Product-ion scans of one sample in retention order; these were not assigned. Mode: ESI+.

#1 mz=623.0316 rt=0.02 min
331.9539 106,
393.9690 200,
413.9759 140,
415.9715 123,
455.9868 182,
475.9937 201,
477.9890 361,
540.0059 930,
558.0163 333,
623.0316 999

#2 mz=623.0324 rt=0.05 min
393.9701 235,
413.9768 160,
415.9731 131,
455.9876 205,
475.9930 226,
477.9886 401,
540.0059 999,
541.0063 115,
558.0159 319,
623.0319 959

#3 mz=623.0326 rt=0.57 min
393.9706 204,
413.9746 125,
415.9735 137,
455.9883 198,
475.9940 212,
477.9905 373,
540.0062 999,
541.0087 136,
558.0169 357,
623.0322 911

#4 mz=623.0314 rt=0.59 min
331.9543 107,
393.9697 198,
413.9763 149,
415.9724 126,
455.9865 209,
475.9908 225,
477.9888 400,
540.0052 953,
558.0183 391,
623.0320 999

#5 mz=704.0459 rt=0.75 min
348.9846 54,
367.1887 52,
582.0251 61,
602.0087 105,
644.0085 999,
645.0131 288

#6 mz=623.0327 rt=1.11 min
393.9698 209,
413.9768 154,
415.9717 130,
455.9880 173,
475.9943 198,
477.9890 400,
540.0059 999,
541.0084 118,
558.0160 300,
623.0325 995

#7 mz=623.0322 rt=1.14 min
393.9704 203,
413.9774 140,
415.9716 150,
455.9868 214,
475.9922 215,
477.9888 387,
540.0061 999,
541.0057 120,
558.0167 358,
623.0330 953

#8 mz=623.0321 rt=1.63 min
393.9695 189,
413.9768 117,
415.9721 122,
455.9877 185,
475.9911 214,
477.9884 337,
540.0059 950,
541.0088 124,
558.0172 325,
623.0324 999

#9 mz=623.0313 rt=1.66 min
331.9531 98,
393.9695 190,
413.9769 126,
455.9861 187,
475.9930 190,
477.9886 310,
540.0059 941,
541.0067 111,
558.0156 294,
623.0321 999

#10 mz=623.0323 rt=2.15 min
331.9531 139,
393.9718 234,
413.9758 127,
415.9708 127,
455.9869 183,
475.9944 208,
477.9896 407,
540.0055 999,
558.0175 329,
623.0327 966

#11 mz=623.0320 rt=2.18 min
393.9693 189,
413.9759 143,
415.9714 142,
455.9861 154,
475.9928 198,
477.9889 367,
540.0049 983,
541.0091 130,
558.0156 298,
623.0321 999

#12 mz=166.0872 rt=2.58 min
102.0510 65,
103.0575 891,
104.0605 121,
120.0820 999,
121.0848 143

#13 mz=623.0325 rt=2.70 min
393.9692 188,
413.9779 132,
415.9727 121,
455.9889 184,
475.9937 203,
477.9900 413,
540.0064 894,
541.0100 97,
558.0167 320,
623.0327 999

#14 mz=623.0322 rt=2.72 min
331.9554 120,
393.9701 199,
413.9776 124,
415.9720 132,
455.9864 193,
475.9920 184,
477.9897 379,
540.0057 928,
558.0172 299,
623.0324 999

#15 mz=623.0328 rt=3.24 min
331.9528 124,
393.9722 205,
413.9771 158,
415.9742 157,
455.9881 208,
475.9951 181,
477.9906 320,
540.0074 999,
558.0178 307,
623.0333 908

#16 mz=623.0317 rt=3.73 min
393.9694 199,
413.9756 144,
415.9723 136,
455.9845 186,
475.9915 215,
477.9886 393,
540.0058 999,
541.0076 126,
558.0161 361,
623.0319 916

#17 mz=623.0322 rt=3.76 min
393.9699 224,
413.9752 136,
415.9742 135,
455.9859 203,
475.9941 236,
477.9877 345,
540.0067 929,
541.0103 122,
558.0153 303,
623.0327 999

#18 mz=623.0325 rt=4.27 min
331.9525 113,
393.9703 188,
413.9756 132,
415.9716 149,
455.9868 221,
475.9930 220,
477.9901 369,
540.0062 999,
558.0142 331,
623.0326 916

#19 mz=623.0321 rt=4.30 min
393.9676 222,
413.9776 152,
415.9725 156,
455.9857 187,
475.9951 250,
477.9885 388,
540.0057 999,
541.0086 121,
558.0172 332,
623.0318 918

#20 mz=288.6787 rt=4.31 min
110.0739 779,
116.0715 293,
138.0643 85,
178.1355 373,
179.1385 55,
206.1292 127,
223.1552 999,
224.1601 124,
251.1484 410,
252.1531 68

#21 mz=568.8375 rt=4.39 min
129.1056 50,
212.0997 55,
213.0898 90,
226.1250 79,
230.1144 999,
231.1204 126,
339.2016 104,
440.2569 41,
468.2527 169,
485.2800 56

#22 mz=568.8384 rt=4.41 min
186.1219 88,
199.0670 72,
213.0878 165,
226.1204 56,
227.1250 59,
230.1140 999,
231.1174 121,
243.1347 106,
468.2448 183,
469.2414 80

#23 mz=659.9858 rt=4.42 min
245.1136 999,
246.1244 135,
268.1616 233,
316.1719 100,
341.1845 87,
387.2414 91,
392.1766 74,
415.2408 98,
489.2377 382,
490.2455 134

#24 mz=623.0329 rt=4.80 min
393.9714 203,
413.9774 128,
415.9720 112,
455.9883 165,
475.9946 184,
477.9897 408,
540.0059 977,
541.0083 113,
558.0158 304,
623.0333 999

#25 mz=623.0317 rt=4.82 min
393.9694 241,
413.9771 143,
415.9734 135,
455.9877 205,
475.9939 247,
477.9899 367,
540.0067 999,
541.0086 122,
558.0165 327,
623.0323 885

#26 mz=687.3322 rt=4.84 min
212.1056 183,
217.0814 192,
229.1548 999,
230.1585 211,
288.1183 99,
343.1920 75,
440.2549 269,
534.2177 72,
623.0410 85,
647.2996 78

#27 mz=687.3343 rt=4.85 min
167.0853 69,
183.1499 95,
212.1062 113,
217.0829 334,
229.1543 999,
230.1575 221,
288.1218 103,
332.1652 90,
440.2534 225,
534.2139 198

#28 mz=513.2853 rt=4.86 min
120.0818 128,
171.1519 185,
195.1148 85,
199.1430 79,
217.1320 140,
245.1124 999,
342.1789 227,
427.2697 177,
455.2621 265,
486.2734 82

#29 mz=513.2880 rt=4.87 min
120.0826 206,
171.1523 224,
195.1106 115,
199.1473 94,
217.1338 191,
245.1119 999,
246.1174 140,
342.1815 219,
455.2618 276,
472.2938 133

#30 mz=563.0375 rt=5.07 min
108.0481 49,
156.0123 139,
204.0431 70,
279.0923 84,
293.0135 999,
294.0164 144,
295.0095 75,
311.0202 47,
344.9977 63,
363.0094 183

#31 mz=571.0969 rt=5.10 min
279.0913 65,
293.0136 138,
301.0724 999,
302.0747 149,
303.0708 47

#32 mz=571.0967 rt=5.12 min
279.0934 65,
293.0113 136,
301.0719 999,
302.0756 114,
303.0713 46,
371.0706 46

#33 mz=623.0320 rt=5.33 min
393.9694 255,
413.9757 156,
415.9724 158,
455.9870 240,
475.9946 304,
477.9878 428,
540.0062 975,
541.0047 150,
558.0163 389,
623.0319 999

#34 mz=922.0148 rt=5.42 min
121.0331 46,
204.0869 47,
229.1547 49,
230.1159 52,
245.1109 36,
274.0937 148,
301.0713 42,
531.1053 40,
677.9688 39,
922.0147 999

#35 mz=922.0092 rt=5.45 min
186.0769 53,
186.1254 71,
201.1218 48,
204.0916 88,
274.0903 109,
301.0722 56,
307.0012 72,
308.9984 45,
328.9855 58,
922.0126 999

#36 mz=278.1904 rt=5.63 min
105.0717 217,
117.0710 220,
155.0868 235,
179.0851 250,
191.0861 882,
204.0925 205,
205.1012 399,
218.1089 511,
233.1324 999,
278.1908 585

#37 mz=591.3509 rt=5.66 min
233.1330 240,
278.1903 999,
279.1940 207

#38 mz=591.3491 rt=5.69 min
233.1329 255,
278.1900 999,
279.1930 212

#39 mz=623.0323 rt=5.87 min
331.9539 133,
393.9700 218,
413.9771 143,
415.9732 169,
455.9870 198,
475.9929 216,
477.9906 404,
540.0063 999,
558.0161 346,
623.0330 918

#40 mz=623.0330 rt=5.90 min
331.9519 135,
393.9712 249,
413.9743 144,
415.9732 158,
455.9901 183,
475.9948 235,
477.9899 399,
540.0060 999,
558.0180 330,
623.0323 898

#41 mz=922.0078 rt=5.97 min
126.0582 50,
169.1333 48,
204.0860 60,
229.1554 82,
230.1134 76,
274.0934 179,
292.1068 65,
375.0900 42,
440.2496 48,
922.0108 999

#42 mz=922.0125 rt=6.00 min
134.0597 68,
204.0886 67,
274.0929 82,
292.0967 85,
311.0816 285,
333.0627 418,
345.1693 69,
355.0424 89,
677.9899 70,
922.0193 999

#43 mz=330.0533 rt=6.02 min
108.0463 405,
156.0131 480,
156.0777 460,
218.0206 140,
240.0071 243,
248.0514 171,
287.0400 142,
311.0779 999,
313.0298 144,
313.0694 201

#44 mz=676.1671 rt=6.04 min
333.0622 999,
334.0670 155,
335.0652 68,
366.0927 816,
367.0974 118

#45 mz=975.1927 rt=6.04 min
311.0799 45,
333.0646 127,
355.0443 999,
356.0474 143,
357.0383 43

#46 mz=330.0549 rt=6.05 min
115.0788 384,
118.0938 389,
156.0815 472,
197.0958 365,
258.0163 467,
269.0596 356,
269.9539 347,
311.0800 999

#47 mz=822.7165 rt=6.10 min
167.0365 213,
186.0788 126,
197.0461 245,
204.0874 298,
256.0808 159,
274.0927 999,
275.0994 218,
292.1036 369,
383.2299 282,
728.3978 140

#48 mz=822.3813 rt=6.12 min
197.0471 136,
204.0860 309,
229.1544 154,
244.1299 160,
274.0923 999,
275.0989 154,
292.1024 313,
383.2270 415,
495.1757 97,
728.3945 124

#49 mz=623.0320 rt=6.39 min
351.9589 105,
393.9713 229,
413.9781 110,
415.9716 139,
455.9872 181,
475.9932 204,
477.9897 323,
540.0063 965,
558.0181 351,
623.0329 999

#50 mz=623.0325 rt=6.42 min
393.9701 202,
413.9758 129,
415.9727 163,
455.9880 204,
475.9924 226,
477.9896 374,
540.0065 999,
541.0106 125,
558.0162 365,
623.0319 882

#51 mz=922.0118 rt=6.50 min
230.1118 70,
244.1313 51,
253.1241 48,
256.0971 48,
274.0919 213,
357.1778 54,
441.2782 52,
454.2682 57,
919.3163 53,
922.0142 999

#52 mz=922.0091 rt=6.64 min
120.0844 65,
204.0859 115,
226.0804 67,
229.1553 70,
274.0885 287,
346.0831 72,
351.2242 63,
391.1856 67,
664.7065 68,
922.0106 999

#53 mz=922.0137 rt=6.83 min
186.0816 110,
197.0416 54,
215.1443 59,
253.1596 68,
256.1306 58,
274.0929 325,
292.0992 90,
577.2820 71,
578.2901 58,
922.0085 999

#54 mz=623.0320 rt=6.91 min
393.9690 192,
413.9746 127,
415.9716 154,
455.9884 214,
475.9926 215,
477.9904 344,
540.0054 999,
541.0077 114,
558.0167 291,
623.0339 865

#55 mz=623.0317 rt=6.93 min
331.9526 159,
393.9689 234,
413.9774 151,
455.9851 199,
475.9916 245,
477.9890 452,
540.0065 999,
541.0099 124,
558.0160 350,
623.0333 972

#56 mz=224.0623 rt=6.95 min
102.9519 338,
149.0256 358,
171.9818 343,
190.9912 646,
207.0284 999,
209.0151 747

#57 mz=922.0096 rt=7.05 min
197.0457 69,
211.1091 46,
229.1537 104,
245.1131 69,
399.1781 50,
519.2310 44,
922.0127 999

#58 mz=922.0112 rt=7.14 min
126.0557 52,
197.0465 81,
244.1240 99,
274.0986 155,
301.0776 77,
426.0350 54,
496.2564 51,
577.2679 85,
919.1995 46,
922.0167 999

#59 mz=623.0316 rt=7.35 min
322.1042 999,
323.1074 190,
540.0065 42,
623.0322 45

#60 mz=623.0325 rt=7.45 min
322.1051 166,
393.9709 241,
413.9761 155,
415.9710 157,
455.9872 243,
475.9908 216,
477.9876 412,
540.0041 999,
558.0143 333,
623.0328 894

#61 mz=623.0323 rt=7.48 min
331.9527 125,
393.9697 277,
413.9774 121,
415.9705 104,
455.9861 220,
475.9956 264,
477.9884 355,
540.0057 999,
558.0155 306,
623.0322 852

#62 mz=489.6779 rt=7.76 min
268.0950 195,
286.1089 88,
314.0864 126,
319.0974 90,
328.1013 321,
333.1116 369,
342.1180 999,
343.1190 87,
388.1046 103,
489.6793 88

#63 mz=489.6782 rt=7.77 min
268.0972 182,
286.1075 83,
319.0952 79,
328.1042 263,
333.1106 501,
334.0994 77,
342.1172 999,
343.1239 92,
388.1035 95,
489.6785 106

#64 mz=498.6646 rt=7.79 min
268.0965 999,
269.1000 209,
286.1071 484,
287.1115 84,
328.0804 96,
334.0592 128,
342.0964 557,
343.0948 261,
360.0360 164,
388.0681 307

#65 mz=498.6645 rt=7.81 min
268.0971 999,
269.0996 163,
286.1082 667,
313.1298 158,
336.1221 135,
341.0996 127,
342.0942 215,
343.0959 249,
360.0405 140,
388.0671 222

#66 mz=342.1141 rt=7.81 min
212.1072 156,
268.0973 999,
269.1039 276,
286.1112 555,
287.1098 189,
313.1316 101,
332.0576 88,
334.0531 279,
336.0571 101,
340.1275 112

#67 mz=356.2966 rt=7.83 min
119.0530 150,
133.0700 118,
149.0626 74,
268.0956 999,
269.0993 84,
270.1044 94,
286.1063 230,
287.1060 78,
334.0941 217,
335.1044 127

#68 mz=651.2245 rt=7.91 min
336.1194 999,
337.1054 710,
338.1080 131

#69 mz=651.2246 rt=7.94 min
336.1195 999,
337.1061 569,
338.1117 158

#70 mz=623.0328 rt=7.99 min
331.9525 138,
393.9700 229,
413.9752 138,
415.9720 152,
455.9876 168,
475.9935 259,
477.9904 373,
540.0060 971,
558.0154 361,
623.0309 999

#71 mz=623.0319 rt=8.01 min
393.9688 233,
413.9761 160,
415.9715 148,
455.9861 203,
475.9946 258,
477.9891 406,
540.0071 999,
541.0073 121,
558.0174 334,
623.0330 819

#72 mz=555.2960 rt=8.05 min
110.0596 52,
136.0748 51,
142.9460 56,
241.1384 53,
329.0979 58,
365.2074 56,
457.3263 202,
458.3392 75,
475.3366 999,
476.3369 208

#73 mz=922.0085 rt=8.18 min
229.1521 65,
270.1363 68,
275.1585 54,
437.1992 76,
577.2781 135,
579.2830 55,
667.2007 56,
710.2927 61,
853.9152 57,
922.0106 999

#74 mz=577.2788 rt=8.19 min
120.1240 78,
142.9455 89,
147.9922 70,
170.1306 51,
213.0519 50,
229.1591 75,
251.1519 92,
370.1274 50,
577.2802 999

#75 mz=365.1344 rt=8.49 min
135.9882 32,
163.0802 32,
176.0600 36,
243.0967 108,
293.0392 40,
337.2031 34,
365.1340 999

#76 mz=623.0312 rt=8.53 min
351.9568 110,
393.9702 184,
413.9749 136,
415.9714 148,
455.9875 159,
475.9930 180,
477.9886 329,
540.0054 999,
558.0181 247,
623.0307 905

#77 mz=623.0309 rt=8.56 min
331.9540 147,
393.9716 253,
413.9776 148,
415.9719 147,
455.9870 183,
475.9927 282,
477.9889 377,
540.0068 999,
558.0173 334,
623.0325 923

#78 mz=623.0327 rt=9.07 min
331.9525 139,
393.9707 243,
413.9763 151,
415.9710 179,
455.9840 231,
475.9919 204,
477.9899 436,
540.0045 999,
558.0162 301,
623.0319 991

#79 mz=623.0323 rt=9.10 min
331.9521 126,
393.9702 299,
413.9752 174,
415.9728 153,
455.9881 209,
475.9951 265,
477.9880 450,
540.0065 999,
558.0151 309,
623.0292 895

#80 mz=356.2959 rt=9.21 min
95.0124 491,
119.0519 911,
123.0449 502,
133.0648 844,
137.0639 657,
147.0858 999,
175.1124 624,
315.2397 546,
315.2681 630,
338.2132 712

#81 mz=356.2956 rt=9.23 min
101.0437 141,
113.0799 110,
119.0546 999,
123.0460 141,
133.0671 166,
147.0829 162,
151.0786 147,
163.0807 105,
183.0967 110,
356.2911 549

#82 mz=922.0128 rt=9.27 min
281.0159 57,
442.1757 57,
549.4888 49,
550.4940 57,
577.2391 46,
577.2825 79,
595.2089 46,
672.4532 47,
922.0127 999

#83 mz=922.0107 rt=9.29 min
212.0953 59,
233.1482 63,
270.2426 128,
356.0334 62,
549.4729 55,
550.4895 92,
551.4941 56,
577.2794 114,
918.1754 61,
922.0104 999

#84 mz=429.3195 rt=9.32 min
119.0852 57,
137.0088 37,
137.0744 128,
155.0192 91,
170.9494 43,
171.0163 61,
172.0114 33,
249.1606 37,
427.2814 36,
429.3181 999

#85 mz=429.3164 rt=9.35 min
109.1014 69,
133.0685 45,
155.0198 75,
171.0127 144,
173.0143 91,
182.1280 89,
301.2873 41,
427.2443 150,
427.2931 48,
429.3152 999

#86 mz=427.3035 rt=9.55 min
171.0170 51,
189.0188 74,
301.1353 64,
324.3207 43,
425.2832 999,
427.3021 701

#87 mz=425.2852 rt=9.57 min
109.1037 48,
162.0548 53,
211.1484 26,
219.1216 26,
315.1177 26,
324.3225 63,
335.1919 27,
423.1949 34,
423.2221 30,
425.2863 999

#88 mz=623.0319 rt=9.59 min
331.9525 128,
393.9701 212,
413.9773 145,
455.9886 190,
475.9937 243,
477.9891 374,
540.0068 999,
541.0118 141,
558.0168 363,
623.0324 920

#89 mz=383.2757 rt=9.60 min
126.0576 101,
225.1607 97,
234.1171 138,
236.1338 110,
279.1718 142,
291.1711 261,
292.1754 150,
336.2286 315,
381.2805 325,
383.2756 999

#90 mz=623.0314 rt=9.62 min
393.9702 247,
413.9782 158,
415.9715 188,
455.9873 193,
475.9927 200,
477.9887 343,
540.0050 999,
541.0092 119,
558.0159 318,
623.0325 939

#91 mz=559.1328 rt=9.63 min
223.0641 92,
224.0654 90,
225.0473 133,
227.0419 94,
287.0035 82,
300.0618 90,
301.0653 122,
357.0702 90,
358.0682 90,
559.1276 999

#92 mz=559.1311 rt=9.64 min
223.0658 62,
225.0437 92,
226.0399 62,
270.9721 63,
285.0157 87,
301.0569 59,
355.0720 59,
356.0753 73,
358.0776 72,
559.1306 999

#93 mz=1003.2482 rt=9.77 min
299.0580 273,
355.0707 518,
356.0721 613,
357.0669 230,
359.0266 258,
360.0299 279,
361.0250 310,
371.1016 254,
429.0839 343,
1003.2496 999

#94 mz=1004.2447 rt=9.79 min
299.0612 273,
301.0575 155,
355.0728 360,
356.0709 244,
357.0667 342,
360.0269 175,
361.0303 194,
371.1066 222,
373.0798 184,
1004.2455 999

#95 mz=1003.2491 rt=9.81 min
299.0592 272,
300.0601 201,
355.0712 617,
356.0688 481,
357.0707 402,
359.0271 272,
360.0295 261,
371.1007 290,
372.1043 170,
1003.2449 999

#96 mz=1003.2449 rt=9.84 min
223.0633 172,
299.0635 195,
355.0692 541,
356.0701 312,
357.0658 229,
359.0278 302,
371.1000 278,
373.0870 211,
429.0874 193,
1003.2430 999

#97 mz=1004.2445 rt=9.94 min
223.0638 144,
299.0605 184,
355.0708 401,
356.0701 230,
357.0679 258,
359.0283 173,
361.0253 134,
371.1008 168,
373.1012 115,
1004.2497 999

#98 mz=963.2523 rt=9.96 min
167.0585 384,
225.0427 237,
239.0939 999,
299.0608 961,
300.0590 226,
355.0659 468,
356.0711 240,
359.0274 863,
415.0309 285,
429.0924 512

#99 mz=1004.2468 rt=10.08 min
299.0610 228,
355.0680 500,
356.0722 354,
357.0660 288,
359.0273 250,
361.0228 172,
371.0967 196,
372.0985 140,
373.0894 157,
1004.2436 999

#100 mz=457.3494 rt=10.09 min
211.1502 34,
455.3329 40,
457.3494 999

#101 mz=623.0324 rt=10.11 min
331.9528 116,
351.9594 113,
393.9695 199,
455.9868 172,
475.9905 237,
477.9901 399,
540.0054 999,
541.0095 115,
558.0191 343,
623.0321 984

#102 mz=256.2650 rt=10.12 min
102.0917 51,
112.0766 39,
186.1814 61,
188.0566 34,
210.1137 161,
212.1271 143,
254.2446 40,
256.2628 999

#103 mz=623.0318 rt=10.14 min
331.9521 124,
393.9656 183,
415.9700 119,
455.9858 205,
475.9918 189,
477.9883 426,
540.0059 999,
541.0075 108,
558.0154 323,
623.0304 825

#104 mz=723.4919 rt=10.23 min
495.2654 261,
496.2760 131,
551.3304 316,
552.3339 125,
607.3900 182,
608.3984 123,
663.4506 131,
664.4628 87,
685.4345 999,
686.4414 226

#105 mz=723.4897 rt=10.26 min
439.2026 60,
495.2651 345,
496.2629 114,
551.3248 401,
552.3316 106,
607.3913 284,
608.3842 131,
663.4576 181,
685.4337 999,
686.4438 243

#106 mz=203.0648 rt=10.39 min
123.0822 47,
149.0832 67,
159.0948 79,
160.0888 46,
162.1041 45,
163.0324 47,
177.1423 47,
186.0931 60,
188.0398 154,
203.0659 999

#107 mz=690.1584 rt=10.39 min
167.0558 332,
225.0428 348,
239.0956 570,
241.0921 338,
356.0688 336,
357.0681 394,
359.0269 423,
360.0264 463,
361.0260 999,
362.0258 491

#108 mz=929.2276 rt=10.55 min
285.0105 154,
299.0626 230,
300.0611 293,
355.0700 244,
356.0707 301,
357.0721 234,
359.0307 170,
361.0316 175,
431.0850 200,
929.2297 999

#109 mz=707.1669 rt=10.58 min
176.0637 91,
225.0628 67,
229.0521 102,
299.0660 91,
355.0700 78,
357.0694 125,
359.0322 142,
359.0619 77,
361.0260 83,
707.1677 999

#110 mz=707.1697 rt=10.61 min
299.0582 80,
300.0686 77,
301.0654 126,
356.0704 82,
358.0611 80,
360.0297 93,
361.0321 73,
430.0856 72,
432.0796 61,
707.1635 999

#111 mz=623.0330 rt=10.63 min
331.9529 153,
393.9698 178,
413.9749 155,
415.9689 157,
455.9843 214,
475.9893 150,
477.9903 305,
540.0056 959,
558.0143 328,
623.0325 999

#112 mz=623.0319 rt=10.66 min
331.9518 187,
393.9693 198,
413.9807 138,
415.9740 162,
455.9832 165,
475.9880 196,
477.9867 360,
540.0071 883,
558.0161 306,
623.0327 999

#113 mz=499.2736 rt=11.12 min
139.0705 38,
165.0509 37,
195.0909 31,
297.0862 32,
443.1966 30,
497.2853 42,
497.3833 32,
499.2712 999

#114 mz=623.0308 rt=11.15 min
351.9607 134,
393.9702 259,
415.9675 187,
455.9893 236,
475.9892 300,
477.9871 513,
540.0048 867,
541.0083 148,
558.0158 300,
623.0313 999

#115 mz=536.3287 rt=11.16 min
253.0434 454,
281.2975 129,
282.2782 999,
283.2866 282,
299.3038 260,
309.1038 510,
310.1144 82,
365.1657 518,
366.1712 196,
499.2726 208

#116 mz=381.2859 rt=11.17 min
126.0933 181,
176.0657 106,
178.0825 108,
234.1127 238,
236.1291 154,
263.1403 112,
291.1720 684,
292.1741 179,
336.2310 758,
381.2844 999

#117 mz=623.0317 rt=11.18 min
331.9622 113,
393.9688 154,
413.9779 133,
415.9711 222,
455.9862 160,
475.9921 211,
477.9899 411,
540.0063 999,
558.0105 164,
623.0335 884

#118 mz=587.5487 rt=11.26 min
115.0741 51,
120.9911 45,
193.0033 47,
383.0091 53,
587.5466 999

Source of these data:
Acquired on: maXis
Method: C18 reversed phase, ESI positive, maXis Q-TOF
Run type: standard
Title: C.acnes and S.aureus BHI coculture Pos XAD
